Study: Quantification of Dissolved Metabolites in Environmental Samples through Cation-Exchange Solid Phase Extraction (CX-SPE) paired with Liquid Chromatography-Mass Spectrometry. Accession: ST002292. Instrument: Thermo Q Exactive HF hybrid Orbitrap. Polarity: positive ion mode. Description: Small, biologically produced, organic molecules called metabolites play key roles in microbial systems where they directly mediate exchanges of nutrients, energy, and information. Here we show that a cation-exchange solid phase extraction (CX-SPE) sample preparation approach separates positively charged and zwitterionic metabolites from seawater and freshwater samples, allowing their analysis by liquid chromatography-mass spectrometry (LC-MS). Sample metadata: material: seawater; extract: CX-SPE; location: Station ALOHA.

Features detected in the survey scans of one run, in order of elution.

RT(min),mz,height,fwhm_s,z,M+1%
1.30,315.218,1.8e4,9,-,-
1.30,226.211,1.7e4,9,-,-
1.30,112.095,1.7e4,8,-,-
1.31,229.199,2.1e4,4,-,-
1.31,141.114,2.0e4,17,-,-
1.31,198.149,1.9e4,29,-,-
1.33,252.049,2.1e4,11,-,-
1.33,136.112,1.8e4,4,-,-
1.33,261.160,1.7e4,8,-,-
1.36,433.147,4.2e4,6,-,-
1.36,539.232,2.6e4,6,-,-
1.36,410.184,2.1e4,17,-,-
1.37,421.147,5.2e4,7,-,-
1.37,532.440,4.3e4,42,-,-
1.37,474.141,4.1e4,8,-,-
1.37,383.269,2.2e4,5,-,-
1.39,468.185,1.4e5,8,1,31
1.39,708.513,1.0e5,9,1,54
1.39,680.482,8.2e4,7,1,44
1.39,370.148,6.6e4,8,-,-
1.39,663.454,6.3e4,8,-,-
1.39,419.316,5.2e4,5,-,-
1.39,446.110,5.2e4,7,-,-
1.39,241.155,4.8e4,81,-,-
1.39,409.111,4.4e4,5,-,-
1.39,536.166,4.4e4,8,-,-
1.39,384.254,3.7e4,5,-,-
1.39,126.078,3.6e4,7,-,-
1.39,445.108,3.6e4,6,-,-
1.39,412.122,3.6e4,6,-,-
1.39,267.172,3.5e4,6,-,-
1.39,464.374,3.2e4,5,-,-
1.39,339.196,2.2e4,4,-,-
1.41,393.116,1.0e5,9,-,-
1.41,370.222,7.3e4,8,-,-
1.41,405.116,7.2e4,8,-,-
1.41,318.153,4.2e4,8,-,-
1.41,482.164,3.4e4,6,-,-
1.41,388.101,3.4e4,6,-,-
1.41,406.204,3.2e4,7,-,-
1.42,332.132,3.1e4,6,-,-
1.44,305.186,8.4e4,7,-,-
1.44,365.259,5.8e4,4,-,-
1.44,398.233,3.2e4,6,-,-
1.45,308.128,1.5e5,9,-,-
1.47,372.182,1.1e5,11,-,-
1.47,309.149,1.1e5,14,-,-
1.47,326.085,1.0e5,8,-,-
1.47,361.212,8.0e4,12,-,-
1.47,354.207,6.8e4,11,-,-
1.47,357.135,6.6e4,8,-,-
1.47,385.177,6.5e4,7,-,-
1.47,311.186,6.2e4,5,-,-
1.47,350.083,5.9e4,6,-,-
1.47,403.222,4.7e4,8,-,-
1.47,323.165,4.4e4,8,-,-
1.47,404.188,4.1e4,5,-,-
1.47,404.243,3.9e4,9,-,-
1.47,357.170,3.9e4,8,-,-
1.49,342.275,1.5e5,8,-,-
1.49,301.180,1.1e5,11,-,-
1.49,327.123,6.7e4,9,-,-
1.49,377.207,5.5e4,9,-,-
1.49,339.160,5.1e4,10,-,-
1.49,386.232,5.0e4,9,-,-
1.49,366.264,4.5e4,6,-,-
1.49,380.244,4.5e4,8,-,-
1.49,387.228,4.4e4,8,-,-
1.50,227.103,1.6e5,7,-,-
1.50,295.133,1.5e5,11,-,-
1.50,303.159,1.5e5,14,-,-
1.50,273.112,1.4e5,19,-,-
1.50,342.116,1.2e5,10,1,38
1.50,340.191,1.1e5,11,-,-
1.50,360.217,1.1e5,12,-,-
1.50,370.202,1.1e5,14,-,-
1.50,310.144,1.0e5,12,-,-
1.50,415.211,1.0e5,19,-,-
1.50,350.233,9.5e4,22,-,-
1.50,374.196,9.4e4,17,-,-
1.50,329.175,8.7e4,16,-,-
1.50,316.064,8.5e4,8,-,-
1.50,344.222,8.2e4,12,-,-
1.50,397.215,7.7e4,7,-,-
1.50,355.202,7.7e4,7,-,-
1.50,315.196,7.6e4,11,-,-
1.50,291.170,7.4e4,6,-,-
1.50,311.129,7.4e4,11,-,-
1.50,304.137,7.3e4,8,-,-
1.50,329.139,7.2e4,13,-,-
1.50,325.249,7.0e4,5,-,-
1.50,300.123,6.8e4,4,-,-
1.50,378.228,6.6e4,13,-,-
1.50,324.160,5.8e4,8,-,-
1.50,141.030,5.3e4,5,-,-
1.50,330.264,4.5e4,8,-,-
1.52,460.270,1.6e5,15,-,-
1.52,332.222,1.3e5,15,-,-
1.52,422.142,1.3e5,9,-,-
1.52,432.238,1.2e5,20,-,-
1.52,384.221,1.1e5,31,-,-
1.52,297.112,1.0e5,10,-,-
1.52,364.212,9.5e4,28,-,-
1.52,317.139,8.6e4,13,-,-
1.52,376.212,8.5e4,15,-,-
1.52,344.151,8.2e4,12,-,-
1.52,364.249,7.7e4,13,-,-
1.52,390.227,7.6e4,10,-,-
1.52,334.238,7.5e4,14,-,-
1.52,326.140,7.1e4,12,-,-
1.52,352.249,5.8e4,6,-,-
1.52,313.108,5.1e4,7,-,-
1.52,401.246,4.6e4,11,-,-
1.52,391.260,4.6e4,7,-,-
1.53,289.180,1.3e5,14,-,-
1.53,362.196,1.3e5,15,-,-
1.53,249.185,1.2e5,9,-,-
1.53,299.165,1.0e5,13,-,-
1.53,350.196,9.7e4,14,-,-
1.53,338.233,9.3e4,18,-,-
1.53,331.190,8.6e4,10,-,-
1.53,354.171,7.4e4,10,-,-
1.53,374.233,7.4e4,11,-,-
1.53,331.154,6.5e4,18,-,-
1.53,334.111,5.8e4,9,-,-
1.53,291.123,5.0e4,4,-,-
1.55,313.155,1.6e5,6,-,-
1.55,319.191,1.4e5,11,-,-
1.55,358.201,1.2e5,20,-,-
1.55,327.160,9.8e4,15,-,-
1.55,309.113,9.2e4,10,-,-
1.55,362.233,8.9e4,13,-,-
1.55,315.123,8.7e4,11,-,-
1.55,388.212,8.4e4,14,-,-
1.55,253.180,8.0e4,6,-,-
1.55,271.170,8.0e4,9,-,-
1.55,305.139,7.9e4,10,-,-
1.55,259.097,6.3e4,4,-,-
1.55,382.201,5.7e4,13,-,-
1.55,340.249,5.5e4,8,-,-
1.55,273.185,5.0e4,8,-,-
1.56,243.138,1.7e5,10,-,-
1.56,301.144,1.6e5,14,-,-
1.56,346.202,1.6e5,22,-,-
1.56,287.128,1.5e5,14,-,-
1.56,348.217,1.5e5,16,-,-
1.56,285.149,1.5e5,13,-,-
1.56,320.223,1.5e5,10,-,-
1.56,324.217,1.4e5,23,-,-
1.56,336.217,1.4e5,15,-,-
1.56,315.160,1.2e5,12,-,-
1.56,279.102,1.1e5,8,-,-
1.56,317.175,1.1e5,14,-,-
1.56,340.155,1.1e5,11,-,-
1.56,348.181,1.0e5,29,-,-
1.56,319.155,1.0e5,16,-,-
1.56,360.181,9.8e4,25,-,-
1.56,347.196,9.7e4,13,-,-
1.56,281.175,9.4e4,8,-,-
1.56,377.243,9.2e4,11,-,-
1.56,293.120,9.1e4,9,-,-
1.56,291.196,9.0e4,12,-,-
1.56,331.248,8.9e4,6,-,-
1.56,333.206,8.8e4,9,-,-
1.56,325.144,8.5e4,11,-,-
1.56,331.202,8.5e4,10,-,-
1.56,261.185,8.4e4,9,-,-
1.56,324.238,8.1e4,10,-,-
1.56,235.170,8.1e4,9,-,-
1.56,279.196,8.0e4,6,-,-
1.56,307.134,8.0e4,12,-,-
1.56,343.154,7.9e4,12,-,-
1.56,338.197,7.9e4,21,-,-
1.56,386.196,7.9e4,12,-,-
1.56,303.196,7.9e4,13,-,-
1.56,322.165,7.5e4,40,-,-
1.56,293.175,7.1e4,18,-,-
1.56,303.123,6.7e4,12,-,-
1.56,298.181,6.3e4,4,-,-
1.56,190.050,6.3e4,89,-,-
1.56,279.159,6.3e4,16,-,-
1.56,333.170,5.9e4,10,-,-
1.56,333.218,5.9e4,9,-,-
1.56,323.128,5.7e4,9,-,-
1.56,359.197,5.6e4,9,-,-
1.56,307.191,5.2e4,7,-,-
1.56,336.254,5.1e4,4,-,-
1.58,608.104,1.6e5,6,-,-
1.58,289.144,1.6e5,13,-,-
1.58,306.170,1.5e5,33,-,-
1.58,384.296,1.5e5,10,-,-
1.58,344.186,1.5e5,24,-,-
1.58,328.156,1.4e5,13,-,-
1.58,330.170,1.4e5,24,-,-
1.58,316.155,1.2e5,34,-,-
1.58,263.128,1.2e5,11,-,-
1.58,310.202,1.2e5,27,-,-
1.58,299.128,1.2e5,19,-,-
1.58,231.139,1.2e5,10,-,-
1.58,277.144,1.2e5,12,-,-
1.58,416.175,1.1e5,6,-,-
1.58,265.180,1.1e5,8,-,-
1.58,245.154,1.0e5,13,-,-
1.58,249.149,9.8e4,16,-,-
1.58,334.165,9.4e4,25,-,-
1.58,284.165,9.4e4,8,-,-
1.58,369.184,9.3e4,8,-,-
1.58,326.233,8.8e4,25,-,-
1.58,296.129,8.4e4,7,-,-
1.58,324.254,8.4e4,12,-,-
1.58,511.158,8.4e4,4,-,-
1.58,208.155,8.1e4,5,-,-
1.58,320.149,7.4e4,23,-,-
1.58,251.164,6.5e4,12,-,-
1.58,326.197,5.7e4,11,-,-
1.58,259.170,5.3e4,6,-,-
1.58,312.124,5.2e4,6,-,-
1.58,375.228,4.8e4,12,-,-
1.59,271.133,1.6e5,16,-,-
1.59,257.117,1.3e5,15,-,-
1.59,272.128,1.0e5,32,-,-
1.59,322.238,1.0e5,19,-,-
1.59,348.127,9.9e4,11,-,-
1.59,282.113,9.8e4,6,-,-
1.59,277.180,9.7e4,16,-,-
1.59,253.122,9.2e4,18,-,-
1.59,372.217,9.1e4,12,-,-
1.59,346.165,9.1e4,16,-,-
1.59,243.150,8.6e4,133,-,-
1.59,344.096,7.8e4,7,-,-
1.59,332.149,7.7e4,23,-,-
1.59,366.228,7.7e4,12,-,-
1.59,239.165,7.5e4,7,-,-
1.59,241.123,7.0e4,9,-,-
1.59,321.181,6.1e4,5,-,-
1.59,310.230,6.1e4,4,-,-
1.61,229.123,1.4e5,9,-,-
1.61,263.164,1.1e5,15,-,-
1.61,221.154,8.7e4,11,-,-
1.61,140.011,8.3e4,5,-,-
1.61,286.202,8.1e4,14,-,-
1.61,309.190,6.7e4,11,-,-
1.61,262.152,5.8e4,6,-,-
1.62,247.170,1.5e5,12,-,-
1.62,297.163,1.2e5,13,-,-
1.62,266.212,9.0e4,21,-,-
1.62,251.070,8.4e4,4,-,-
1.62,317.186,5.3e4,5,-,-
1.64,163.076,1.6e5,13,-,-
1.64,371.195,1.2e5,12,-,-
1.64,305.175,1.1e5,19,-,-
1.64,215.107,1.1e5,10,-,-
1.64,191.164,9.8e4,8,-,-
1.64,267.102,9.8e4,20,-,-
1.64,223.112,9.7e4,9,-,-
1.64,354.285,7.5e4,8,-,-
1.64,237.149,7.3e4,13,-,-
1.64,135.102,6.7e4,6,-,-
1.64,340.212,5.6e4,5,-,-
1.64,283.148,5.2e4,5,-,-
1.65,227.107,1.6e5,9,-,-
1.65,158.154,1.5e5,11,-,-
1.65,272.165,1.4e5,15,-,-
1.65,192.138,1.4e5,27,-,-
1.65,261.112,1.3e5,18,-,-
1.65,235.133,1.2e5,13,-,-
1.65,239.128,1.1e5,13,-,-
1.65,243.102,8.8e4,21,-,-
1.65,254.212,8.7e4,16,-,-
1.65,225.149,8.6e4,10,-,-
1.65,217.163,8.6e4,10,-,-
1.65,123.081,7.6e4,46,-,-
1.65,105.034,7.5e4,14,-,-
1.65,207.138,7.2e4,10,-,-
1.65,223.133,7.0e4,10,-,-
1.65,295.174,6.9e4,15,-,-
1.65,97.065,6.9e4,5,-,-
1.67,224.186,8.7e4,6,-,-
1.67,257.234,8.6e4,10,-,-
1.67,195.138,7.4e4,16,-,-
1.67,234.134,6.6e4,6,-,-
1.67,252.217,6.4e4,4,-,-
1.67,230.140,6.1e4,9,-,-
1.67,172.170,5.4e4,4,-,-
1.67,111.081,5.1e4,9,-,-
1.68,174.113,1.1e5,7,-,-
1.68,215.147,9.6e4,17,-,-
1.68,285.112,8.0e4,18,-,-
1.68,244.170,7.2e4,9,-,-
1.68,113.060,6.4e4,8,-,-
1.68,363.228,5.9e4,12,-,-
1.68,173.081,5.4e4,6,-,-
1.70,101.097,1.4e5,6,-,-
1.70,209.154,9.0e4,21,-,-
1.70,249.169,8.8e4,16,-,-
1.70,189.128,8.7e4,10,-,-
1.70,290.212,7.6e4,27,-,-
1.70,323.206,7.4e4,9,-,-
1.70,115.076,7.2e4,8,-,-
1.70,279.142,5.2e4,8,-,-
1.70,96.056,5.2e4,5,-,-
1.72,203.107,1.6e5,16,-,-
1.72,296.243,1.6e5,7,-,-
1.72,242.212,1.4e5,13,-,-
1.72,185.115,1.4e5,7,-,-
1.72,241.086,1.3e5,8,-,-
1.72,149.060,1.3e5,7,-,-
1.72,304.154,1.2e5,22,-,-
1.72,286.144,1.1e5,31,-,-
1.72,284.186,1.0e5,22,-,-
1.72,221.118,9.9e4,19,-,-
1.72,256.133,9.8e4,25,-,-
1.72,291.159,9.7e4,22,-,-
1.72,83.086,9.4e4,6,-,-
1.72,247.097,9.2e4,15,-,-
1.72,211.116,9.2e4,11,-,-
1.72,195.102,9.1e4,6,-,-
1.72,249.131,8.6e4,14,-,-
1.72,237.131,8.6e4,13,-,-
1.72,298.202,8.4e4,27,-,-
1.72,151.112,8.0e4,17,-,-
1.72,209.118,7.8e4,9,-,-
1.72,281.195,7.7e4,17,-,-
1.72,207.102,7.2e4,17,-,-
1.72,201.123,6.2e4,4,-,-
1.72,281.157,6.2e4,13,-,-
1.72,349.212,6.0e4,18,-,-
1.72,272.186,5.6e4,7,-,-
1.72,211.097,5.3e4,7,-,-
1.73,223.116,1.3e5,10,-,-
1.73,235.097,9.7e4,15,-,-
1.73,268.133,8.7e4,14,-,-
1.73,227.164,7.4e4,6,-,-
1.73,222.185,7.1e4,16,-,-
1.73,229.086,6.3e4,8,-,-
1.75,193.123,7.4e4,13,-,-
1.76,274.181,1.4e5,25,-,-
1.76,258.149,1.4e5,17,-,-
1.76,290.139,1.0e5,32,-,-
1.76,95.086,9.6e4,51,-,-
1.76,211.133,9.2e4,16,-,-
1.76,267.142,9.1e4,13,-,-
1.76,207.084,7.9e4,8,-,-
1.76,324.181,7.5e4,25,-,-
1.76,201.091,7.5e4,12,-,-
1.76,89.072,7.4e4,10,-,-
1.76,193.086,7.1e4,5,-,-
1.76,105.070,6.8e4,31,-,-
1.78,242.118,1.3e5,11,-,-
1.78,520.334,1.3e5,14,-,-
1.78,302.244,1.3e5,8,-,-
1.78,229.109,1.2e5,8,-,-
1.78,130.123,1.2e5,10,-,-
1.78,237.169,1.2e5,16,-,-
1.78,240.160,1.1e5,25,-,-
1.78,124.112,1.1e5,10,-,-
1.78,314.139,1.0e5,23,-,-
1.78,289.249,9.9e4,6,-,-
1.78,213.131,9.4e4,11,-,-
1.78,230.154,9.2e4,13,-,-
1.78,223.153,8.7e4,26,-,-
1.78,264.102,8.0e4,6,-,-
1.78,312.217,7.9e4,33,-,-
1.78,288.123,7.2e4,33,-,-
1.78,260.201,7.1e4,9,-,-
1.78,220.170,6.9e4,14,-,-
1.78,107.061,6.9e4,18,-,-
1.78,312.181,5.5e4,8,-,-
1.79,218.118,1.6e5,18,-,-
1.79,218.154,1.5e5,15,-,-
1.79,109.102,1.3e5,20,-,-
1.79,177.128,1.3e5,10,-,-
1.79,183.102,1.1e5,12,-,-
1.79,150.091,1.1e5,16,-,-
1.79,177.091,1.1e5,17,-,-
1.79,302.139,1.1e5,36,-,-
1.79,193.068,7.3e4,5,-,-
1.79,155.107,7.2e4,8,-,-
1.79,123.117,7.0e4,28,-,-
1.79,328.249,6.8e4,16,-,-
1.79,137.096,6.5e4,19,-,-
1.79,267.153,6.1e4,6,-,-
1.79,246.170,5.9e4,8,-,-
1.79,145.134,5.9e4,11,-,-
1.79,235.116,5.6e4,11,-,-
1.79,119.086,5.3e4,7,-,-
1.79,376.212,4.8e4,6,-,-
1.81,336.181,1.6e5,54,-,-
1.81,202.123,1.6e5,11,-,-
1.81,208.170,1.5e5,14,-,-
1.81,252.196,1.3e5,17,-,-
1.81,254.175,1.3e5,33,-,-
1.81,365.207,1.2e5,130,-,-
1.81,199.188,1.2e5,12,-,-
1.81,204.102,1.1e5,37,-,-
1.81,209.137,1.0e5,13,-,-
1.81,256.191,8.4e4,26,-,-
1.81,169.069,8.2e4,6,-,-
1.81,175.112,8.0e4,17,-,-
1.81,182.081,7.4e4,5,-,-
